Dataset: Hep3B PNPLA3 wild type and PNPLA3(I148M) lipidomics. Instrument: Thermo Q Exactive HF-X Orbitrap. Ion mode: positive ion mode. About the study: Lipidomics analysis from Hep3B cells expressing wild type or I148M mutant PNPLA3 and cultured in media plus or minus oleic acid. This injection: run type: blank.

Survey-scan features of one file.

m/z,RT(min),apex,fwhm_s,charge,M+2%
280.175,23.98,1.2e5,6,-,-
777.577,23.98,1.2e5,6,-,-
387.216,23.98,1.1e5,5,-,-
741.578,23.98,9.9e4,4,-,-
816.718,23.99,2.0e5,37,-,-
710.690,23.99,1.8e5,12,-,-
327.252,23.99,1.5e5,14,-,-
880.942,23.99,1.4e5,4,-,-
421.351,23.99,1.2e5,13,-,-
435.456,23.99,1.1e5,10,-,-
652.576,23.99,1.1e5,4,-,-
321.240,23.99,1.1e5,6,-,-
1043.950,23.99,1.1e5,6,-,-
352.320,23.99,9.8e4,7,-,-
736.540,23.99,9.4e4,7,-,-
574.559,24.01,1.3e5,8,-,-
423.419,24.01,1.3e5,31,-,-
220.934,24.01,1.2e5,9,-,-
734.641,24.01,1.1e5,9,-,-
310.310,24.01,9.5e4,11,-,-
335.221,24.02,2.0e5,76,-,-
732.661,24.02,1.8e5,105,-,-
596.512,24.02,1.6e5,90,-,-
263.116,24.02,1.3e5,9,-,-
1007.943,24.02,1.2e5,6,-,-
719.617,24.02,1.1e5,15,-,-
535.545,24.02,1.0e5,7,-,-
421.201,24.04,1.8e5,103,-,-
581.532,24.04,1.8e5,102,-,-
353.249,24.04,1.7e5,104,-,-
465.448,24.04,1.3e5,10,-,-
452.358,24.04,1.3e5,5,-,-
783.672,24.04,1.2e5,4,-,-
253.179,24.04,1.0e5,9,-,-
671.608,24.05,1.3e5,5,-,-
304.248,24.05,1.1e5,13,-,-
834.729,24.05,9.8e4,11,-,-
206.102,24.07,1.9e5,111,-,-
709.613,24.07,1.8e5,30,-,-
356.909,24.07,1.7e5,11,-,-
